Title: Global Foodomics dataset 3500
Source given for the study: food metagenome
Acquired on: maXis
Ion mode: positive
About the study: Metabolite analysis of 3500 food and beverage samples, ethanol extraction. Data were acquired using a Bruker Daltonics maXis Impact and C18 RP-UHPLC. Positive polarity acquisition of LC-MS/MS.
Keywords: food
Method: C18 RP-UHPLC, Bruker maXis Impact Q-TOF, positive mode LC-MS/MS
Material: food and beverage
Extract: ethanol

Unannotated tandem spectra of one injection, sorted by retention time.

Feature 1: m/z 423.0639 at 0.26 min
mz <- c(365.1045, 203.0516, 185.0408, 366.1086, 204.0560, 367.1137)
intensity <- c(100, 67, 24, 12, 4, 2)

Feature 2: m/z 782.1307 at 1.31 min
mz <- c(144.0792, 161.1056, 622.0298, 145.0828, 623.0341, 162.1099)
intensity <- c(100, 22, 19, 12, 3, 3)

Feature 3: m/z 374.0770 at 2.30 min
mz <- c(163.0377, 135.0439, 164.0414, 145.0295)
intensity <- c(100, 15, 9, 6)

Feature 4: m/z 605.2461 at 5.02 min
mz <- c(279.0377, 261.0273, 321.0499, 389.0394, 237.0256, 335.0627, 219.0157, 467.0704, 85.0281, 280.0439, 489.2513, 201.0087, 283.0320, 307.0353, 347.0305, 271.2433, 107.0844, 407.0452, 281.0389, 363.0579, 490.2551, 451.1113, 129.0555, 303.0400, 203.1763, 390.0385, 322.0527, 71.0483, 147.1140, 243.0114, 147.0619, 163.1480, 159.1183, 161.1342)
intensity <- c(100, 37, 23, 23, 15, 14, 12, 10, 9, 9, 6, 6, 6, 5, 5, 5, 5, 5, 4, 4, 4, 4, 4, 4, 4, 4, 3, 3, 3, 3, 3, 3, 3, 3)

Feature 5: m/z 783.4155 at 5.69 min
mz <- c(783.4136, 493.1514)
intensity <- c(100, 2)

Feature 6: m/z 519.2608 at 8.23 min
mz <- c(519.2593, 363.1704, 251.0502, 364.1743, 307.1134, 419.2368)
intensity <- c(100, 11, 7, 6, 5, 4)

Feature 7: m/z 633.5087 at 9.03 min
mz <- c(633.5053, 439.3795, 467.4097, 383.3177, 461.3701, 355.2819, 384.3175)
intensity <- c(100, 16, 10, 8, 6, 5, 5)

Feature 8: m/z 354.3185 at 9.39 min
mz <- c(184.0722, 264.2683, 124.9998, 86.0961, 265.2726, 185.0754, 117.0750, 256.2616)
intensity <- c(100, 52, 15, 13, 10, 9, 5, 5)

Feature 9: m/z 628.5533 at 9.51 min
mz <- c(355.0696, 223.0625, 299.0609, 356.0693, 285.0085, 359.0287, 357.0684, 371.0993, 225.0436, 300.0618, 281.0497, 224.0628, 149.0429, 266.9964, 286.0120, 429.0882, 301.0583, 297.0805, 360.0316, 372.1012, 287.0072, 355.2809, 439.3772, 167.0532, 358.0658, 430.0887, 361.0270, 373.0947, 411.3470, 282.0518, 73.0479, 303.0229, 467.4077, 383.3165, 431.0845, 127.1105)
intensity <- c(100, 54, 52, 35, 34, 28, 24, 22, 21, 16, 13, 12, 11, 9, 9, 9, 8, 8, 8, 8, 7, 6, 6, 6, 5, 5, 5, 5, 5, 5, 4, 4, 4, 4, 4, 4)

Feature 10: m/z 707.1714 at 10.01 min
mz <- c(184.0720, 707.1686, 563.5065, 185.0731, 357.0679, 356.0695, 223.0663, 358.0662, 361.0298, 355.0698, 373.0985, 299.0640, 564.5035, 359.0314, 225.0590, 360.0275, 301.0591, 287.0058, 285.0116, 431.0882, 224.0637, 300.0620, 286.0103, 362.0274, 371.1071, 86.0961, 302.0592, 124.9987, 409.3222, 167.0539, 343.0139, 137.1290, 375.0841, 372.1004, 429.0974, 91.0583)
intensity <- c(100, 77, 19, 13, 9, 8, 8, 8, 8, 7, 7, 6, 6, 5, 5, 5, 5, 5, 5, 4, 4, 3, 3, 2, 2, 2, 2, 2, 2, 2, 2, 2, 2, 2, 2, 2)

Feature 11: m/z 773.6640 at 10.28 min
mz <- c(773.6671, 633.5086, 659.5229, 629.5416, 634.5079, 184.0724, 495.4422, 660.5273, 523.4728, 601.5290, 771.6123, 635.5142, 211.2043, 771.5241)
intensity <- c(100, 35, 23, 19, 16, 13, 7, 7, 6, 6, 6, 5, 5, 5)

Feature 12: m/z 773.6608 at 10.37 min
mz <- c(773.6634, 633.5076, 659.5288, 634.5103, 495.4370, 184.0670, 523.4699, 629.5519, 355.2794, 467.4061, 771.6093)
intensity <- c(100, 32, 14, 12, 10, 9, 7, 6, 6, 5, 5)

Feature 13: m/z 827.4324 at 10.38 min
mz <- c(659.5214, 660.5248, 184.0744, 661.5340, 686.5439, 355.2805, 685.5437, 195.0868, 80.9466)
intensity <- c(100, 60, 22, 13, 6, 6, 6, 5, 4)

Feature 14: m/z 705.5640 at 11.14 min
mz <- c(705.5640, 551.5048, 355.2832, 449.3239, 184.0719, 552.5074, 637.4773, 573.4847, 647.5259, 574.4910, 383.3134, 80.9514, 702.4344)
intensity <- c(100, 21, 14, 14, 12, 11, 9, 8, 8, 8, 6, 5, 5)

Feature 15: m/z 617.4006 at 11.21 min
mz <- c(549.4117, 540.0056, 477.9853, 558.0154, 415.9695, 550.4136, 393.9727, 475.9945, 455.9823, 602.0264, 411.3435, 183.1725, 351.9586, 383.3177, 355.2796, 289.9395, 331.9524, 245.9377)
intensity <- c(100, 91, 54, 53, 37, 33, 30, 22, 21, 15, 14, 13, 12, 12, 11, 11, 11, 10)

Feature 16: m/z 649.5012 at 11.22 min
mz <- c(649.5028, 449.3233, 647.4886, 439.3793, 427.3419, 450.3277, 211.1297, 447.3072, 461.3577, 428.3466, 183.1722, 440.3825, 209.1137, 135.1144, 448.3097, 462.3558, 153.1237, 429.3434, 227.1607, 111.1142, 451.3332, 85.1003, 608.4244, 646.4976, 441.3846, 257.2121, 210.1142, 95.0841, 397.3303, 109.0998, 477.3505, 237.1427, 410.3379)
intensity <- c(100, 16, 15, 8, 6, 5, 4, 4, 3, 3, 3, 3, 2, 2, 2, 2, 2, 1, 1, 1, 1, 1, 1, 1, 1, 1, 1, 1, 1, 1, 1, 1, 1)

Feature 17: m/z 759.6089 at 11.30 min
mz <- c(759.6122, 757.5971, 132.1002, 321.2359, 475.3433, 603.5314, 86.0955, 381.2947, 439.3826, 619.5280, 587.4688, 503.3703, 625.5098, 155.0632, 81.0692, 532.4055)
intensity <- c(100, 45, 17, 16, 9, 5, 5, 5, 5, 5, 5, 5, 4, 4, 4, 4)

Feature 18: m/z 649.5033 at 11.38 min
mz <- c(649.5031, 647.5205, 421.2914, 467.4096, 489.3932, 449.3251, 399.3113, 369.2979, 383.3156, 405.2954, 537.4913, 422.2967, 427.3413, 538.4882, 183.0955, 468.4118, 183.1716, 95.0864, 559.4753, 391.2801, 419.2740, 646.5458, 355.2913, 490.3972, 397.3338, 257.2100, 181.0836, 647.7546, 384.3181, 143.1065, 509.4607, 211.2022, 447.3119, 409.3275, 125.0959, 97.0989)
intensity <- c(100, 60, 11, 9, 7, 7, 6, 5, 4, 4, 3, 3, 3, 3, 3, 3, 2, 2, 2, 2, 2, 2, 2, 2, 2, 2, 2, 2, 2, 1, 1, 1, 1, 1, 1, 1)

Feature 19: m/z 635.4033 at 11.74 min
mz <- c(577.4443, 578.4473, 80.9478, 355.2798, 579.4551, 356.2900, 82.9440, 439.3681, 461.3614)
intensity <- c(100, 29, 25, 11, 10, 9, 7, 6, 5)

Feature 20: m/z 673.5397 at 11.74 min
mz <- c(673.5392, 467.4098, 369.3010, 477.3515, 475.3422, 449.3231, 489.3922, 431.3132, 447.3167, 563.5005, 603.4617, 409.3300, 391.2827, 118.0849, 383.3146)
intensity <- c(100, 14, 12, 12, 10, 10, 9, 8, 7, 7, 7, 7, 7, 6, 6)

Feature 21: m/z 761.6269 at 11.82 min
mz <- c(761.6286, 759.6112, 101.0708, 80.9475, 700.5566, 439.3782, 699.5579, 323.2555, 321.2357, 758.6065, 533.4215, 461.3620, 589.4724, 505.3871, 534.4142, 465.3989)
intensity <- c(100, 24, 5, 5, 4, 4, 4, 4, 4, 3, 3, 3, 3, 2, 2, 2)

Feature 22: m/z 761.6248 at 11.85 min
mz <- c(761.6281, 759.6086, 700.5553, 617.5164, 505.3900, 323.2533, 101.0699, 758.5957, 699.5467, 533.4246, 155.1429, 506.3869, 567.5032, 673.5338, 644.6007)
intensity <- c(100, 16, 6, 4, 4, 4, 3, 3, 3, 3, 2, 2, 2, 2, 2)

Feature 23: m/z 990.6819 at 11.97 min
mz <- c(990.6834, 988.6641, 283.2619, 989.1703)
intensity <- c(100, 5, 5, 4)

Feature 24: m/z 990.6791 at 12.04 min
mz <- c(990.6846, 283.2618, 988.6763)
intensity <- c(100, 11, 5)

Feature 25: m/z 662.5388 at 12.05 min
mz <- c(662.5421, 467.4091, 383.3161, 411.3475, 489.3898, 405.2964, 439.3831, 433.3260, 461.3646, 384.3183, 468.4244, 412.3439)
intensity <- c(100, 29, 19, 17, 17, 15, 13, 12, 9, 7, 7, 7)

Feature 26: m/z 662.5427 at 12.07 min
mz <- c(662.5387, 383.3173, 467.4098, 489.3943, 411.3472, 405.2952, 433.3275, 155.1429, 461.3603, 495.4358, 439.3817, 517.4308, 523.4785, 490.3954, 440.3807, 468.4137)
intensity <- c(100, 21, 19, 16, 14, 10, 9, 9, 8, 7, 7, 6, 6, 6, 5, 5)

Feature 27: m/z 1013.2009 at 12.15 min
mz <- c(1013.1976, 283.2630, 284.2639)
intensity <- c(100, 12, 4)

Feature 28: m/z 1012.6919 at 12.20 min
mz <- c(1012.6979, 283.2601)
intensity <- c(100, 5)

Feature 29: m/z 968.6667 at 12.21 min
mz <- c(968.6702, 283.2652, 967.1494)
intensity <- c(100, 10, 5)

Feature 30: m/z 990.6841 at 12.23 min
mz <- c(990.6844, 283.2625)
intensity <- c(100, 7)
